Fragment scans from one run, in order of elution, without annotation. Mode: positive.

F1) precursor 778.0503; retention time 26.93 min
++ [5 to 25%]:
83.086	95.085	310.282	778.051
+++ [over 25%]:
309.279

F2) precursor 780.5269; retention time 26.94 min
+ [up to 5%]:
310.282	778.049	778.547
++ [5 to 25%]:
309.278
+++ [over 25%]:
780.527

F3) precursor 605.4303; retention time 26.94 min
+ [up to 5%]:
90.976	226.951	265.963	603.411
+++ [over 25%]:
605.430

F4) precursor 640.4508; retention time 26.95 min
+ [up to 5%]:
605.432	605.930
+++ [over 25%]:
640.451

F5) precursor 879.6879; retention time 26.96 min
+ [up to 5%]:
780.527
+++ [over 25%]:
879.688

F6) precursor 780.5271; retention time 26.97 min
+ [up to 5%]:
310.282	778.052	778.550
++ [5 to 25%]:
309.279
+++ [over 25%]:
780.527

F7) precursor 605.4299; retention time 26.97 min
+ [up to 5%]:
265.962
+++ [over 25%]:
605.430

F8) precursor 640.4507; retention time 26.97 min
+ [up to 5%]:
605.428	605.933
+++ [over 25%]:
640.451

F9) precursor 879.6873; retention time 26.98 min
+ [up to 5%]:
780.527	781.030
+++ [over 25%]:
879.687

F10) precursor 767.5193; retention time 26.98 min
+ [up to 5%]:
226.951	283.264	309.279	658.407	659.411	662.380
+++ [over 25%]:
767.519

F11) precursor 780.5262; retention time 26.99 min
+ [up to 5%]:
310.282	778.050	778.553
++ [5 to 25%]:
309.279
+++ [over 25%]:
780.527

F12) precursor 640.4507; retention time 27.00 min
+ [up to 5%]:
605.432	605.933
+++ [over 25%]:
640.451

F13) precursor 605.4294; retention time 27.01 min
+ [up to 5%]:
226.950	265.962
+++ [over 25%]:
605.430

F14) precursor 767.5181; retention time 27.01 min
+ [up to 5%]:
226.951	283.263	309.278	658.406	765.532
+++ [over 25%]:
767.519

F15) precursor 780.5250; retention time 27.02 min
+ [up to 5%]:
69.069	310.283	778.052	778.553
++ [5 to 25%]:
309.278
+++ [over 25%]:
780.528

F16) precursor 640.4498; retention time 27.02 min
+ [up to 5%]:
605.429	605.933
+++ [over 25%]:
640.451

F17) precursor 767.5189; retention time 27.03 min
+ [up to 5%]:
226.951	283.263	309.279	362.926	658.407
+++ [over 25%]:
767.519

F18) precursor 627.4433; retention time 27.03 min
+ [up to 5%]:
626.432	626.937
+++ [over 25%]:
627.444

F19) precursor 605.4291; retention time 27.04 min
+ [up to 5%]:
226.951	265.961
+++ [over 25%]:
605.430

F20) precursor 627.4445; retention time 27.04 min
+ [up to 5%]:
626.936
+++ [over 25%]:
627.444

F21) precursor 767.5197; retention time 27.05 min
+ [up to 5%]:
226.951	283.263	309.277	658.409	765.044
+++ [over 25%]:
767.520

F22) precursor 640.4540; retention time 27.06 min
+ [up to 5%]:
605.428	605.932
+++ [over 25%]:
640.451

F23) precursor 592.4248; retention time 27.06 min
++ [5 to 25%]:
590.428
+++ [over 25%]:
592.422

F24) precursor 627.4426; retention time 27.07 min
+++ [over 25%]:
627.444

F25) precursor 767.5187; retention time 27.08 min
+ [up to 5%]:
90.976	283.264	309.278	658.409
+++ [over 25%]:
767.519

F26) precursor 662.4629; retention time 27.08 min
+ [up to 5%]:
592.424
++ [5 to 25%]:
627.442	627.946	628.446	660.411
+++ [over 25%]:
662.463

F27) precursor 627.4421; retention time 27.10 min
+++ [over 25%]:
627.443

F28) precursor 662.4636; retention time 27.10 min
+ [up to 5%]:
628.447	660.408
++ [5 to 25%]:
627.443	627.946
+++ [over 25%]:
662.464

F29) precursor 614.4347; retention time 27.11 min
+++ [over 25%]:
614.436

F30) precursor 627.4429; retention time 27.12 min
+++ [over 25%]:
627.443

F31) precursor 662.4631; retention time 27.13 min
+ [up to 5%]:
628.446	660.411
++ [5 to 25%]:
627.441	627.944
+++ [over 25%]:
662.463

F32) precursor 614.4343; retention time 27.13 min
+++ [over 25%]:
614.435

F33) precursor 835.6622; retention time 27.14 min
++ [5 to 25%]:
226.952	662.379
+++ [over 25%]:
835.662

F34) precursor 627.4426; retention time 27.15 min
+++ [over 25%]:
627.443

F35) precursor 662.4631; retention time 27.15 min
+ [up to 5%]:
627.945	628.446	660.408
++ [5 to 25%]:
627.443
+++ [over 25%]:
662.464

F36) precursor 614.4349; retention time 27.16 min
+++ [over 25%]:
614.435

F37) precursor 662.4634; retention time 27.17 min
+ [up to 5%]:
309.280	627.444	627.944	660.411
+++ [over 25%]:
662.464

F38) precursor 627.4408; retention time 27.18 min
+ [up to 5%]:
626.435	626.937
+++ [over 25%]:
627.443

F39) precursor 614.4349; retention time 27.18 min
+++ [over 25%]:
614.435

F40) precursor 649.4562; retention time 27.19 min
+ [up to 5%]:
614.435
+++ [over 25%]:
649.456

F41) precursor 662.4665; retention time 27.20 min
+ [up to 5%]:
309.280	627.443	627.941	628.445	660.409
+++ [over 25%]:
662.463

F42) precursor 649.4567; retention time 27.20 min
+ [up to 5%]:
614.429	614.935
+++ [over 25%]:
649.456

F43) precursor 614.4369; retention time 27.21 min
+++ [over 25%]:
614.436

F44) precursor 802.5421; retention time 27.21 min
++ [5 to 25%]:
309.279
+++ [over 25%]:
802.540

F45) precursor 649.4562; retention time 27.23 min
+ [up to 5%]:
311.296	614.437
+++ [over 25%]:
649.456

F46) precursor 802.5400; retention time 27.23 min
++ [5 to 25%]:
309.279
+++ [over 25%]:
802.540

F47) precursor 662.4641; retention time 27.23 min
+ [up to 5%]:
627.440	627.945	660.405
+++ [over 25%]:
662.465

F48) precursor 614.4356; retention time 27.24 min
+++ [over 25%]:
614.435

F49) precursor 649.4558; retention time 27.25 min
+ [up to 5%]:
309.278	311.296
+++ [over 25%]:
649.456

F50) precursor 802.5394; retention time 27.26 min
+ [up to 5%]:
310.283	800.065	800.564
++ [5 to 25%]:
309.279
+++ [over 25%]:
802.541

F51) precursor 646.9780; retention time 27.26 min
+++ [over 25%]:
309.280	311.295

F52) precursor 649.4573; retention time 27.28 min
+ [up to 5%]:
309.279	311.296
+++ [over 25%]:
649.456

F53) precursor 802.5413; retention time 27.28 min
+ [up to 5%]:
310.283	800.059	800.564
++ [5 to 25%]:
309.279
+++ [over 25%]:
802.541

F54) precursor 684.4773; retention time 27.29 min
+ [up to 5%]:
650.959
++ [5 to 25%]:
650.462
+++ [over 25%]:
649.457	649.958	684.478

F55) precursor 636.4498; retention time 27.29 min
+ [up to 5%]:
634.458
++ [5 to 25%]:
90.976	226.951	362.925	538.456
+++ [over 25%]:
636.448

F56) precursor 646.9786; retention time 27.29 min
++ [5 to 25%]:
310.283	312.297
+++ [over 25%]:
309.279	311.294

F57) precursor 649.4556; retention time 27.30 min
+ [up to 5%]:
309.280	311.296
+++ [over 25%]:
649.457

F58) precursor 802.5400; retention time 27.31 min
+ [up to 5%]:
309.279	310.283	800.065	800.564
+++ [over 25%]:
802.541

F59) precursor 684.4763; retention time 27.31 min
+ [up to 5%]:
650.960
++ [5 to 25%]:
649.456	649.958	650.460
+++ [over 25%]:
684.478

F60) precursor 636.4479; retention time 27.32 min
+ [up to 5%]:
90.976	158.965	362.926	538.459	634.456
++ [5 to 25%]:
226.951
+++ [over 25%]:
636.448

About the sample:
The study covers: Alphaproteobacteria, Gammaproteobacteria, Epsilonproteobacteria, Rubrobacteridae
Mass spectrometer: maXis
Material: bacterial cells
Extract: acetone extract of biomass
Method: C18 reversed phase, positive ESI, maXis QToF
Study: A metabolomics toolbox to assess and compare the metabolic potential of unexplored recalcitrant bacteria
Tags: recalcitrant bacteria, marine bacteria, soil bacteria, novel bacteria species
